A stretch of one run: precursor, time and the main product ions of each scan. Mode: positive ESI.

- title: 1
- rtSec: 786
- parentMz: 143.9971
质荷比	相对强度
56.9656	9.6
60.0452	14.3
70.0133	23.8
79.0186	100.0
80.0165	12.6
84.9603	87.8
88.0238	43.2
89.0217	6.7
91.0284	14.7
102.9708	13.5

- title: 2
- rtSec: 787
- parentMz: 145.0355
质荷比	相对强度
58.0659	7.5
62.9298	9.7
72.0097	11.1
81.0149	53.5
90.0202	21.7
97.0082	2.8
100.1125	27.0
103.9560	9.1
121.9664	100.0
122.0195	62.2

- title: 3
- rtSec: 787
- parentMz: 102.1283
质荷比	相对强度
56.9656	100.0
61.0404	8.3
70.0133	20.1
74.0971	9.4
79.0185	92.2
85.0290	3.4
88.0238	41.7
97.0290	2.1
102.1283	80.1

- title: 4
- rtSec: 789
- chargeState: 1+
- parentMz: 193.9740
质荷比	相对强度
58.0659	21.0
59.0500	37.1
108.9615	30.7
130.0170	49.2
135.0443	54.4
141.9704	27.3
142.9784	18.0
152.9469	37.0
170.9586	55.5
170.9734	100.0

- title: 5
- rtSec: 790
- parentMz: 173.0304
质荷比	相对强度
91.0549	6.9
99.0038	4.0
100.1126	3.0
109.1015	3.6
122.0195	35.3
131.9299	3.1
132.0038	23.7
137.0598	3.3
149.9409	6.3
150.0143	100.0

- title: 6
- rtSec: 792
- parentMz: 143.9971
质荷比	相对强度
56.9656	8.9
60.0452	13.1
70.0133	26.5
72.0815	6.1
79.0186	100.0
80.0165	13.7
84.9603	71.8
88.0238	38.0
91.0285	13.0
102.9707	11.4

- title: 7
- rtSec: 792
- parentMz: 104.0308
质荷比	相对强度
58.0659	100.0
60.0815	8.9
60.9585	38.9
62.0607	6.9
69.0342	6.8
72.0097	7.7
81.0149	35.3
86.0606	16.4
87.0447	32.3
90.0201	11.6

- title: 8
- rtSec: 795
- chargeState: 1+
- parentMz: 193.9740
质荷比	相对强度
59.0499	24.3
108.9616	40.3
111.9685	20.4
130.0168	35.0
135.0441	52.7
141.9706	35.8
142.9786	26.4
152.9469	37.0
170.9584	51.7
170.9734	100.0

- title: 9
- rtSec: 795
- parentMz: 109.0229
质荷比	相对强度
67.0550	2.6
74.9983	6.9
77.0017	14.6
81.0705	4.3
86.0070	100.0
95.0121	10.0
98.0142	5.7

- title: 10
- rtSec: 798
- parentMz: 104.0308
质荷比	相对强度
58.0660	100.0
60.0817	10.6
60.9584	26.5
61.0405	5.7
62.0609	4.7
69.0343	8.0
81.0150	26.2
86.0607	17.0
87.0447	31.2
90.0201	12.9

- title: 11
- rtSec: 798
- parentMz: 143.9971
质荷比	相对强度
56.9656	10.1
60.0452	13.1
70.0133	23.8
72.0815	7.0
79.0185	100.0
80.0166	12.5
84.9603	84.6
88.0238	42.4
91.0283	16.3
102.9708	14.7

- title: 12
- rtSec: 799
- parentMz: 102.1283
质荷比	相对强度
56.9656	100.0
58.0659	3.4
61.0404	8.8
70.0133	25.5
74.0972	10.1
79.0185	91.6
85.0290	3.0
88.0237	44.7
102.1282	93.4

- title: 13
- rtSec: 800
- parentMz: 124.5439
质荷比	相对强度
60.9584	19.2
72.0097	17.5
81.0149	100.0
82.0657	9.1
90.0201	46.2

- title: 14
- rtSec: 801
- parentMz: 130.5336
质荷比	相对强度
77.9994	16.7
84.0450	3.5
87.0046	100.0
96.0098	7.1
99.0143	2.3
110.0205	2.4
113.9640	26.4

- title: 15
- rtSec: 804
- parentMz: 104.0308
质荷比	相对强度
58.0659	100.0
60.0816	6.5
60.9585	37.2
61.0404	4.5
62.0609	5.6
69.0343	5.1
81.0149	25.7
86.0606	17.8
87.0447	29.9
90.0200	13.1

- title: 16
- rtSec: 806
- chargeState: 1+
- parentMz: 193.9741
质荷比	相对强度
58.0659	21.4
59.0500	39.2
108.9613	33.4
111.9687	17.8
130.0170	41.7
135.0439	50.7
141.9704	43.0
152.9478	29.9
170.9586	49.9
170.9734	100.0

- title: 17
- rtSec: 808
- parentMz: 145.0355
质荷比	相对强度
58.0659	6.6
62.9298	10.6
72.0097	11.1
81.0149	56.2
90.0202	22.4
100.1126	23.9
103.9560	7.1
121.9664	100.0
122.0195	59.7
145.0354	3.4

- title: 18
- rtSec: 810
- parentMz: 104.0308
质荷比	相对强度
58.0659	100.0
60.0815	7.1
60.9585	31.1
61.0403	4.3
62.0608	2.6
69.0341	7.3
81.0150	30.2
86.0607	16.4
87.0447	24.3
90.0200	12.5

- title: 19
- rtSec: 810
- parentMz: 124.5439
质荷比	相对强度
60.9585	19.8
72.0097	18.1
79.0186	2.6
81.0149	100.0
82.0658	10.6
90.0202	45.9
99.0254	2.0

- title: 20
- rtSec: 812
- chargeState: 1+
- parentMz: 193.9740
质荷比	相对强度
59.0500	45.4
101.0601	19.3
108.9616	35.5
130.0167	46.2
135.0440	66.5
141.9702	28.5
142.9783	27.8
152.9478	37.7
170.9584	49.8
170.9734	100.0

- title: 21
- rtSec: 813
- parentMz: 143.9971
质荷比	相对强度
56.9656	10.2
60.0452	10.8
70.0133	22.1
72.0815	6.8
79.0185	100.0
80.0166	13.5
84.9603	74.9
88.0237	44.6
91.0284	13.2
102.9708	12.4

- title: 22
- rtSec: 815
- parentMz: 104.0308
质荷比	相对强度
58.0659	100.0
60.0816	5.7
60.9584	35.4
62.0609	6.1
69.0343	2.7
72.0096	8.2
81.0149	31.2
86.0606	14.3
87.0447	33.3
90.0202	14.6

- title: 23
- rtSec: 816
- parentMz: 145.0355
质荷比	相对强度
58.0659	6.3
62.9298	9.6
72.0097	9.5
81.0150	50.6
90.0202	22.1
100.1126	28.8
103.9560	7.1
121.9665	100.0
122.0196	51.2
145.0356	2.5

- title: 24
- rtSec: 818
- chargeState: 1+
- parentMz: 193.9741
质荷比	相对强度
59.0499	41.3
60.0533	17.7
108.9616	24.4
130.0168	35.6
135.0442	55.2
141.9706	21.4
142.9783	23.3
152.9473	37.7
170.9585	44.2
170.9734	100.0

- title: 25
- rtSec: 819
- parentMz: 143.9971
质荷比	相对强度
56.9656	9.2
60.0452	8.6
70.0133	21.7
72.0815	6.6
79.0185	100.0
80.0165	12.7
84.9603	73.9
88.0238	42.1
91.0285	13.7
102.9707	11.6

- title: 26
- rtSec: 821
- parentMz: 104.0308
质荷比	相对强度
58.0659	100.0
60.0816	6.1
60.9585	31.4
61.0405	4.7
62.0609	4.3
69.0342	6.3
81.0150	24.4
86.0607	14.3
87.0446	32.5
90.0202	15.8

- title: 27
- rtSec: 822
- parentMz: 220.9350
质荷比	相对强度
59.0499	13.1
87.0447	17.6
90.9772	100.0
101.0601	7.3

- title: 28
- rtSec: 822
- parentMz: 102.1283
质荷比	相对强度
56.9656	100.0
58.0660	3.3
61.0083	2.2
61.0404	8.8
70.0133	23.7
74.0971	10.1
79.0186	92.2
85.0292	4.2
88.0238	45.0
102.1283	89.0

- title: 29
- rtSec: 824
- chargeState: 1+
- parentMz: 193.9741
质荷比	相对强度
58.0659	21.5
59.0500	37.8
108.9614	28.2
130.0170	47.4
135.0442	52.1
141.9705	22.4
142.9785	23.3
152.9481	36.7
170.9587	43.5
170.9734	100.0

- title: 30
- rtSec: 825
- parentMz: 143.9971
质荷比	相对强度
56.9656	8.9
60.0452	9.9
70.0133	20.8
72.0815	5.9
79.0185	100.0
80.0165	15.4
84.9603	66.2
88.0238	38.1
91.0284	15.6
102.9707	10.7

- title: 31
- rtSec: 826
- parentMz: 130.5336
质荷比	相对强度
77.9994	16.9
84.0450	4.1
87.0046	100.0
96.0099	7.3
99.0141	2.8
110.0205	2.6
113.9641	26.0

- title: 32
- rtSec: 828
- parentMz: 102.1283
质荷比	相对强度
56.9656	100.0
58.0659	2.9
61.0404	8.3
70.0133	19.5
74.0971	9.5
79.0185	84.5
85.0290	3.7
88.0237	39.8
102.1282	87.3

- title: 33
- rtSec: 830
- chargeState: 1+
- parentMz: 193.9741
质荷比	相对强度
59.0499	36.2
101.0602	8.3
108.9616	21.1
130.0168	35.3
135.0442	64.1
141.9704	29.6
142.9786	33.1
152.9483	28.1
170.9583	46.6
170.9733	100.0

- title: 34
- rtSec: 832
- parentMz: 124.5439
质荷比	相对强度
60.9585	17.8
72.0097	16.0
81.0150	100.0
82.0658	7.0
90.0202	47.2

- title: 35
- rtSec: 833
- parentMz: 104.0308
质荷比	相对强度
58.0659	100.0
60.0816	7.8
60.9585	32.2
61.0405	5.3
69.0342	5.8
72.0096	7.8
81.0150	31.1
86.0607	16.7
87.0446	30.5
90.0203	13.0

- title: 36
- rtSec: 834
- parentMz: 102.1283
质荷比	相对强度
56.9656	100.0
58.0659	2.3
61.0404	7.9
70.0133	18.6
74.0971	8.4
79.0185	79.5
85.0289	3.5
88.0237	36.9
102.1282	82.1

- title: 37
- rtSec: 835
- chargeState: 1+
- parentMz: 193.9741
质荷比	相对强度
58.0660	19.8
59.0499	38.6
108.9614	31.4
130.0169	49.3
135.0443	48.3
141.9705	38.1
142.9784	27.7
152.9480	41.1
170.9585	44.7
170.9734	100.0

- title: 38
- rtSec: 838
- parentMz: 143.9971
质荷比	相对强度
56.9656	9.5
60.0452	8.1
70.0133	24.6
72.0815	6.2
79.0186	100.0
80.0165	14.6
84.9603	65.8
88.0238	41.7
91.0284	15.2
102.9707	11.7

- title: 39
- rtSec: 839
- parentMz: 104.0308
质荷比	相对强度
58.0659	100.0
60.0816	9.4
60.9585	31.1
61.0404	5.1
62.0608	5.6
81.0149	31.9
86.0607	17.9
86.0970	4.7
87.0446	30.2
90.0201	12.3

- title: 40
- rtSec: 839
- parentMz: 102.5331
质荷比	相对强度
56.9656	100.0
61.0405	11.2
70.0133	17.6
74.0972	13.4
79.0185	79.8
85.0290	2.3
88.0237	41.4

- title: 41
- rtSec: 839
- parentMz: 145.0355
质荷比	相对强度
58.0659	6.3
62.9298	9.7
72.0097	7.6
81.0149	51.6
90.0201	20.4
100.1125	28.1
103.9561	7.6
121.9664	100.0
122.0195	51.5
145.0353	2.2

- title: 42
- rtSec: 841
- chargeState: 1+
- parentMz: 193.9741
质荷比	相对强度
59.0499	30.2
101.0602	17.4
108.9615	32.4
130.0168	31.1
135.0443	44.8
141.9704	22.8
142.9780	24.6
152.9467	28.0
170.9583	46.0
170.9734	100.0

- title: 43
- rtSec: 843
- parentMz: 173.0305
质荷比	相对强度
91.0548	6.4
99.0040	2.9
100.1124	3.1
109.1016	2.9
122.0195	31.6
132.0038	22.7
137.0599	2.7
149.9407	6.3
150.0143	100.0
173.0302	3.2

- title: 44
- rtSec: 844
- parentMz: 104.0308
质荷比	相对强度
58.0659	100.0
60.0815	7.1
60.9585	33.3
61.0404	5.4
62.0608	7.3
69.0342	5.7
81.0150	27.5
86.0606	12.9
87.0447	29.9
90.0201	13.0

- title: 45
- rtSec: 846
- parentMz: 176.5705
质荷比	相对强度
56.9656	48.3
82.0658	100.0
83.0692	2.7
97.9918	19.0
116.0024	7.1
118.0867	7.6
125.0027	2.5
128.9509	9.0
135.9458	4.3
146.9615	4.5

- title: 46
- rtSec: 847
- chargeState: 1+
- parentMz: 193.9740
质荷比	相对强度
59.0499	41.6
101.0601	24.7
108.9612	35.5
130.0166	44.7
135.0441	67.4
141.9707	21.4
142.9783	32.3
152.9475	40.0
170.9583	44.3
170.9733	100.0

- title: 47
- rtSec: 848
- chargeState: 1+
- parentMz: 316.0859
质荷比	相对强度
82.0658	100.0
206.0491	17.8
207.0325	3.6
214.1224	17.5
224.0591	4.3
232.9280	4.6
270.0806	9.7
288.0912	8.7
316.0856	42.0

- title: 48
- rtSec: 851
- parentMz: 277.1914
质荷比	相对强度
82.0658	100.0
109.0652	3.1
131.0491	10.4
135.0443	47.1
161.0598	40.1
214.1227	36.7
227.0703	7.1
230.9569	3.1
232.1333	36.4
245.0812	3.4

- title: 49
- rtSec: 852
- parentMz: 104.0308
质荷比	相对强度
58.0659	100.0
60.0815	7.2
60.9584	35.5
61.0404	5.2
62.0608	5.3
69.0342	4.3
81.0149	30.4
86.0606	15.9
87.0446	27.2
90.0202	15.6

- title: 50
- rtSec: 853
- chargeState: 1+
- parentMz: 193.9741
质荷比	相对强度
59.0499	38.9
101.0601	19.6
108.9614	34.0
130.0170	54.8
135.0441	55.6
141.9706	21.8
142.9784	25.6
152.9472	43.2
170.9584	50.7
170.9732	100.0

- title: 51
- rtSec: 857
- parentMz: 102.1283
质荷比	相对强度
56.9656	100.0
58.0658	2.3
61.0404	7.9
70.0133	19.8
74.0972	9.3
79.0185	87.5
85.0290	2.8
88.0238	41.9
102.1282	81.2

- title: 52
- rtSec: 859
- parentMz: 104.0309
质荷比	相对强度
58.0660	100.0
60.0817	5.8
60.9585	31.5
62.0608	5.1
69.0343	7.2
72.0099	5.7
81.0150	33.7
86.0607	15.6
87.0447	27.4
90.0203	14.8

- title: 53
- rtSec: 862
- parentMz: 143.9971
质荷比	相对强度
56.9656	9.1
60.0451	6.3
70.0133	21.9
72.0815	5.2
79.0185	100.0
80.0165	12.1
84.9603	56.4
88.0237	36.6
91.0284	15.8
102.9707	9.1

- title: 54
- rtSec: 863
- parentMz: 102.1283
质荷比	相对强度
56.9656	100.0
58.0659	3.3
61.0404	9.8
70.0133	22.5
74.0971	8.3
79.0185	89.7
85.0290	3.3
88.0238	38.2
102.1282	81.9

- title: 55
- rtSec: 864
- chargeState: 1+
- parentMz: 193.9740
质荷比	相对强度
59.0499	24.8
101.0602	18.5
108.9616	29.4
130.0168	44.0
135.0443	60.5
141.9706	23.8
142.9783	23.5
152.9476	35.1
170.9582	55.8
170.9734	100.0

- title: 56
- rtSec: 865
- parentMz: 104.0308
质荷比	相对强度
58.0659	100.0
60.0816	7.4
60.9585	27.4
62.0608	2.7
69.0343	5.3
72.0096	2.6
81.0150	25.4
86.0607	19.5
87.0446	30.3
90.0201	17.0

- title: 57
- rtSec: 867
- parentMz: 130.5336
质荷比	相对强度
77.9994	14.8
84.0450	3.1
87.0046	100.0
96.0099	6.5
99.0140	2.5
110.0204	2.3
113.9640	26.3

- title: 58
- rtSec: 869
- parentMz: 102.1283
质荷比	相对强度
56.9656	100.0
58.0659	2.7
61.0404	9.1
70.0133	19.5
74.0971	8.5
79.0185	86.0
85.0290	2.8
88.0237	39.2
97.0290	2.5
102.1282	77.1

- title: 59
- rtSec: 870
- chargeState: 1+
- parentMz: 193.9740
质荷比	相对强度
59.0499	48.7
108.9616	35.5
111.9685	17.7
130.0168	47.4
135.0443	58.7
141.9706	27.5
142.9786	35.8
152.9473	40.5
170.9584	70.0
170.9735	100.0

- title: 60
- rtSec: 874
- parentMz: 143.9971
质荷比	相对强度
56.9656	9.2
60.0452	7.2
70.0133	24.5
72.0814	6.9
79.0185	100.0
80.0165	13.2
84.9603	64.2
88.0238	40.3
91.0283	15.0
102.9707	10.7

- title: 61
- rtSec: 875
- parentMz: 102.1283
质荷比	相对强度
56.9656	100.0
58.0660	2.3
61.0404	8.8
70.0133	18.4
74.0607	2.5
74.0972	9.7
79.0185	88.2
85.0290	3.0
88.0238	45.2
102.1282	84.7

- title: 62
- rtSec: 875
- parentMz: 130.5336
质荷比	相对强度
77.9994	16.8
84.0450	4.0
87.0046	100.0
96.0098	7.4
99.0142	2.7
110.0204	2.8
113.9640	26.5

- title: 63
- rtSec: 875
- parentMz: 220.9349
质荷比	相对强度
59.0499	13.1
87.0447	18.6
90.9772	100.0
101.0600	4.9

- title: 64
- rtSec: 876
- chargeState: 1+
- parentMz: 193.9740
质荷比	相对强度
58.0659	17.9
59.0500	34.4
108.9612	30.4
130.0169	32.6
135.0442	55.7
141.9710	27.8
142.9779	21.5
152.9478	40.1
170.9588	47.1
170.9732	100.0

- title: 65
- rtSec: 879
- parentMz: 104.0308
质荷比	相对强度
58.0659	100.0
60.0816	6.3
60.9584	29.7
61.0405	4.3
69.0343	6.7
72.0097	4.4
81.0150	32.9
86.0606	18.0
87.0447	36.4
90.0201	12.2

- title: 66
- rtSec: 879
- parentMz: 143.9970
质荷比	相对强度
56.9656	8.8
60.0452	6.9
70.0133	22.9
72.0815	7.5
79.0185	100.0
80.0165	15.3
84.9603	72.5
88.0237	43.5
91.0286	11.8
102.9707	10.8

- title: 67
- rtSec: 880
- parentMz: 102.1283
质荷比	相对强度
56.9656	100.0
58.0660	2.4
61.0404	8.8
70.0133	22.8
74.0972	8.6
79.0186	86.4
85.0291	3.5
88.0238	41.7
102.1283	83.5

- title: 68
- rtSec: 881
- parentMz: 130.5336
质荷比	相对强度
77.9994	17.6
84.0450	3.8
87.0046	100.0
96.0099	6.9
99.0143	2.2
110.0205	3.1
113.9641	26.9

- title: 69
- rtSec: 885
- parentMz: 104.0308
质荷比	相对强度
58.0659	100.0
60.0816	8.4
60.9584	32.3
62.0608	5.2
69.0341	4.8
72.0098	6.0
81.0148	23.8
86.0607	15.3
87.0446	36.2
90.0202	12.1

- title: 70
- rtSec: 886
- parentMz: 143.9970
质荷比	相对强度
56.9656	8.7
60.0452	6.5
70.0133	23.6
79.0185	100.0
80.0165	13.7
84.9603	64.0
88.0237	41.4
89.0217	6.6
91.0285	14.6
102.9707	9.5

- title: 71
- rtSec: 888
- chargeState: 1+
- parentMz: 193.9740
质荷比	相对强度
58.0659	28.8
59.0499	40.9
108.9616	45.2
130.0170	57.6
135.0443	62.0
141.9706	27.1
142.9782	27.9
152.9476	42.1
170.9583	50.4
170.9735	100.0

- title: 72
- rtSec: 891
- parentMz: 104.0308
质荷比	相对强度
58.0659	100.0
60.0816	7.9
60.9585	36.0
62.0609	6.1
69.0344	5.7
72.0098	9.2
81.0149	28.2
86.0607	18.2
87.0446	29.8
90.0202	14.1

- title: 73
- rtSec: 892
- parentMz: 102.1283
质荷比	相对强度
56.9656	100.0
58.0660	2.5
61.0403	5.9
70.0133	23.1
74.0971	8.7
79.0185	78.7
85.0291	3.1
88.0237	36.6
102.1282	67.7

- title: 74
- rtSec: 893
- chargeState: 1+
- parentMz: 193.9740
质荷比	相对强度
59.0500	31.1
101.0601	16.8
108.9614	26.7
130.0170	34.6
135.0441	40.5
141.9705	25.3
142.9786	21.6
152.9475	43.4
170.9585	51.5
170.9733	100.0

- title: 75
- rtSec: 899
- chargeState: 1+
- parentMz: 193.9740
质荷比	相对强度
59.0499	31.2
108.9617	27.3
111.9686	23.4
130.0167	44.9
135.0441	58.6
141.9704	28.8
142.9784	29.4
152.9473	44.8
170.9583	45.8
170.9734	100.0

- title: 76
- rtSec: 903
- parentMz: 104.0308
质荷比	相对强度
58.0659	100.0
60.0817	8.2
60.9584	28.7
61.0403	4.2
62.0608	7.1
69.0341	7.6
81.0150	24.7
86.0607	15.4
87.0446	30.9
90.0203	8.0

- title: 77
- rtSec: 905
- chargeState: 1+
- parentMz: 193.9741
质荷比	相对强度
58.0660	23.6
59.0500	37.6
108.9617	27.2
130.0169	44.8
135.0444	46.3
141.9707	33.0
142.9783	26.5
152.9473	36.6
170.9586	47.1
170.9734	100.0

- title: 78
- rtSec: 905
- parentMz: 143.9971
质荷比	相对强度
56.9656	8.7
60.0452	5.4
70.0133	19.8
79.0185	100.0
80.0165	13.2
84.9603	54.6
88.0238	41.0
89.0218	5.7
91.0285	13.5
102.9706	8.1

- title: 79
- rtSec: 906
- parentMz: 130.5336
质荷比	相对强度
77.9994	17.6
84.0451	3.9
87.0046	100.0
96.0099	6.6
99.0141	2.5
110.0205	3.1
113.9641	26.6

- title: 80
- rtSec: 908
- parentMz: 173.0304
质荷比	相对强度
59.0499	3.6
91.0547	5.3
99.0037	3.3
109.1015	3.2
122.0196	36.7
131.9299	3.6
132.0038	25.6
149.9404	6.4
150.0144	100.0
173.0307	4.8

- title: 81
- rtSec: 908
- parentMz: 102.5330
质荷比	相对强度
56.9656	100.0
58.0660	2.9
61.0404	19.7
70.0133	19.0
74.0972	13.2
79.0185	80.5
85.0289	2.6
88.0237	40.0

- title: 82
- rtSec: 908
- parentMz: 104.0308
质荷比	相对强度
58.0659	100.0
60.0816	5.8
60.9585	30.9
62.0608	6.7
69.0342	6.4
72.0098	6.0
81.0150	22.5
86.0607	18.5
87.0447	41.8
90.0202	13.3

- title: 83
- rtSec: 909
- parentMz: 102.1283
质荷比	相对强度
56.9656	99.6
58.0660	3.8
61.0404	13.2
70.0133	19.4
74.0972	13.0
79.0186	84.6
85.0291	4.5
88.0238	38.4
102.1283	100.0

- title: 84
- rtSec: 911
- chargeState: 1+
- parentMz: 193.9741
质荷比	相对强度
59.0501	36.8
101.0604	17.0
108.9616	22.2
130.0168	41.5
135.0441	65.5
141.9705	20.3
142.9786	24.9
152.9476	35.0
170.9584	49.9
170.9733	100.0

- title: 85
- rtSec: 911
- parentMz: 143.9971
质荷比	相对强度
56.9656	9.7
60.0452	6.1
70.0133	23.3
79.0185	100.0
80.0165	15.7
84.9603	58.3
88.0238	40.9
91.0285	15.9
98.0606	6.5
102.9708	9.7

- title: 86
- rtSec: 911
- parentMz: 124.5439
质荷比	相对强度
60.9585	20.5
72.0097	22.5
81.0150	100.0
82.0657	9.7
90.0202	43.5

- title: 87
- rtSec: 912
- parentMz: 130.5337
质荷比	相对强度
77.9994	15.6
84.0450	3.8
87.0046	100.0
96.0099	7.3
99.0141	2.7
110.0204	3.2
113.9641	26.2

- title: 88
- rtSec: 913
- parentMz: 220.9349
质荷比	相对强度
59.0500	10.1
87.0447	14.2
90.9772	100.0
101.0603	4.4

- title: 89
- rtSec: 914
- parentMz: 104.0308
质荷比	相对强度
58.0659	100.0
60.0816	6.8
60.9584	35.9
62.0609	4.9
69.0342	4.9
73.0655	2.7
81.0149	28.2
86.0607	18.3
87.0447	31.7
90.0201	16.4

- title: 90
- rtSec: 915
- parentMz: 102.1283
质荷比	相对强度
56.9656	100.0
61.0081	2.4
61.0405	7.5
70.0133	23.1
74.0971	7.2
79.0186	87.7
85.0290	2.4
88.0238	44.1
97.0289	2.4
102.1282	67.6

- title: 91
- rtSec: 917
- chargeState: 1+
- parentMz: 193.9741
质荷比	相对强度
59.0499	36.3
108.9614	32.8
111.9686	20.3
130.0169	34.2
135.0443	71.9
141.9704	26.3
142.9782	27.0
152.9473	42.9
170.9585	47.7
170.9733	100.0

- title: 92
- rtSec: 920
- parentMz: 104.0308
质荷比	相对强度
58.0659	100.0
60.0816	5.7
60.9585	28.4
62.0608	5.7
69.0342	4.7
72.0097	5.8
81.0150	28.2
86.0606	17.2
87.0447	32.0
90.0201	14.6

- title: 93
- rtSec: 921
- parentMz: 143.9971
质荷比	相对强度
56.9656	9.3
70.0133	20.1
79.0186	100.0
80.0165	11.8
84.9603	60.1
88.0238	39.2
91.0285	13.9
98.0606	5.6
100.0336	5.5
102.9708	10.6

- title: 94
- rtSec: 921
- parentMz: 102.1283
质荷比	相对强度
56.9656	95.9
61.0404	12.0
70.0133	25.0
74.0972	13.2
79.0186	79.4
85.0291	3.3
88.0238	41.8
102.1283	100.0

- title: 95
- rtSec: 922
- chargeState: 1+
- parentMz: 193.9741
质荷比	相对强度
59.0500	36.6
101.0602	18.0
108.9615	35.3
130.0169	47.6
135.0444	58.9
141.9704	29.9
142.9783	29.3
152.9473	35.2
170.9588	54.3
170.9733	100.0

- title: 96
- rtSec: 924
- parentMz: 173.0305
质荷比	相对强度
86.0968	2.4
91.0549	6.0
99.0037	4.8
100.1126	3.7
122.0195	33.3
131.9299	2.8
132.0038	22.2
149.9407	5.9
150.0143	100.0
173.0310	4.2

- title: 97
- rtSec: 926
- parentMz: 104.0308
质荷比	相对强度
58.0659	100.0
60.9585	30.8
61.0404	4.4
62.0608	7.6
69.0341	5.3
72.0097	4.6
81.0150	24.9
86.0607	16.2
87.0447	28.5
90.0204	8.6

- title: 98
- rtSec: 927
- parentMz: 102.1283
质荷比	相对强度
56.9656	100.0
58.0659	2.5
61.0405	9.7
70.0133	24.3
74.0971	10.5
79.0185	88.1
85.0290	2.6
88.0237	41.2
102.1282	77.3

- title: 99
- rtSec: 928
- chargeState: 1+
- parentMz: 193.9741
质荷比	相对强度
58.0659	17.6
59.0500	33.2
108.9619	27.8
130.0172	52.6
135.0443	42.2
141.9706	28.4
142.9782	27.4
152.9474	35.8
170.9585	33.3
170.9734	100.0

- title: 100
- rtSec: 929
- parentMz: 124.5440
质荷比	相对强度
60.9585	17.9
72.0097	19.9
81.0150	100.0
82.0657	10.1
84.0450	2.6
90.0202	45.2
99.0254	2.1

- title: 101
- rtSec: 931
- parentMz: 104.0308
质荷比	相对强度
58.0659	100.0
60.0816	8.6
60.9584	38.4
61.0405	5.5
62.0609	5.4
72.0097	5.2
81.0149	36.8
86.0606	15.4
87.0447	28.2
90.0201	16.9

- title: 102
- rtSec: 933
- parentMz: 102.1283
质荷比	相对强度
56.9656	100.0
61.0404	12.0
70.0133	20.3
74.0971	12.9
79.0185	81.5
85.0290	3.3
88.0238	40.0
102.1283	91.2

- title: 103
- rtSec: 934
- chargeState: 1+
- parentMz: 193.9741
质荷比	相对强度
58.0659	21.3
59.0500	40.3
108.9614	33.6
130.0169	43.4
135.0441	48.0
141.9706	25.9
142.9781	27.9
152.9475	40.2
170.9583	43.5
170.9734	100.0

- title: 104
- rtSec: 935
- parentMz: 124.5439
质荷比	相对强度
60.9585	20.5
72.0097	19.1
79.0186	2.1
81.0149	100.0
82.0657	7.2
90.0202	39.9

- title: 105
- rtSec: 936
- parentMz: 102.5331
质荷比	相对强度
56.9656	100.0
61.0403	8.9
70.0133	17.6
74.0971	10.6
79.0185	80.0
85.0290	2.6
88.0237	35.5

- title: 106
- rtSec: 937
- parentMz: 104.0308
质荷比	相对强度
58.0659	100.0
60.0815	7.4
60.9584	29.3
62.0608	5.4
69.0342	5.8
72.0098	4.7
81.0149	19.9
86.0607	19.1
87.0446	30.9
90.0202	10.8

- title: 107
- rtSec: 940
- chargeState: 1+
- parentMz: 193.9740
质荷比	相对强度
59.0499	26.2
101.0601	18.3
108.9614	23.0
130.0171	39.9
135.0444	58.8
141.9701	27.6
142.9786	26.4
152.9475	38.3
170.9584	57.0
170.9732	100.0

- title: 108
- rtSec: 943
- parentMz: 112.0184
质荷比	相对强度
56.9655	6.3
70.0657	4.2
77.0136	2.3
79.0184	8.2
88.0045	2.5
89.0025	100.0
97.0096	2.0
98.0078	54.3
107.0128	2.6

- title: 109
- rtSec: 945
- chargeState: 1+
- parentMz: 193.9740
质荷比	相对强度
58.0659	28.7
59.0499	42.5
108.9616	30.1
130.0171	52.4
135.0443	56.9
141.9707	29.2
142.9786	24.3
152.9472	43.2
170.9583	57.7
170.9734	100.0

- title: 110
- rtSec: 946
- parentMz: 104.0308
质荷比	相对强度
58.0659	100.0
60.0816	6.4
60.9585	28.8
61.0404	5.7
62.0608	5.4
69.0342	6.7
81.0149	24.8
86.0607	18.9
87.0447	36.2
90.0201	13.7

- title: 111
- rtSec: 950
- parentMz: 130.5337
质荷比	相对强度
77.9994	16.5
84.0450	3.5
87.0046	100.0
96.0098	6.7
99.0142	2.3
110.0204	3.3
113.9640	27.0

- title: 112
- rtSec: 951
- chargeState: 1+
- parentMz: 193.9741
质荷比	相对强度
59.0499	38.6
108.9613	31.9
111.9686	19.5
130.0171	50.9
135.0444	72.4
141.9705	29.0
142.9784	23.5
152.9474	41.5
170.9584	47.2
170.9733	100.0

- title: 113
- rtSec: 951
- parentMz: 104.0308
质荷比	相对强度
58.0659	100.0
60.0816	6.0
60.9585	26.9
62.0607	5.8
69.0343	6.5
72.0097	5.2
81.0150	22.5
86.0608	15.4
87.0447	29.7
90.0202	7.8

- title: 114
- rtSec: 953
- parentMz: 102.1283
质荷比	相对强度
56.9656	100.0
58.0661	3.2
61.0404	11.6
70.0132	20.1
74.0971	11.8
79.0185	97.7
85.0292	4.3
88.0238	41.8
102.1282	89.5

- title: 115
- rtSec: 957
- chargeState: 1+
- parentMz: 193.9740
质荷比	相对强度
58.0659	21.5
59.0500	31.1
108.9617	31.8
130.0167	35.7
135.0442	59.4
141.9705	27.7
142.9785	29.1
152.9481	23.1
170.9586	45.6
170.9735	100.0

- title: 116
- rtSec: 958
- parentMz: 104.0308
质荷比	相对强度
58.0659	100.0
60.0815	7.7
60.9584	28.2
62.0609	6.8
69.0343	7.0
72.0099	2.7
81.0149	22.0
86.0606	16.5
87.0447	32.7
90.0200	9.6

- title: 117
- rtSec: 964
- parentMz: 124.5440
质荷比	相对强度
60.9585	21.1
72.0097	21.0
81.0150	100.0
82.0659	6.4
84.0451	2.8
90.0202	45.9

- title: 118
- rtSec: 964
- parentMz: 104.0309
质荷比	相对强度
58.0660	100.0
60.0815	7.8
60.9585	30.5
61.0405	6.1
62.0608	5.6
69.0343	8.2
81.0150	24.5
86.0606	19.1
87.0447	37.5
90.0202	13.4

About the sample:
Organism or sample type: Piper methysticum
Acquired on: Q Exactive
Study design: Leaf and stem tissues of five Piper species were profiled by untargeted mass spectrometry to chemotype them. Two cultivars of Piper methysticum are included. The design compares plant organs and species.
Sample: strain: Issa; material: stem
Dataset: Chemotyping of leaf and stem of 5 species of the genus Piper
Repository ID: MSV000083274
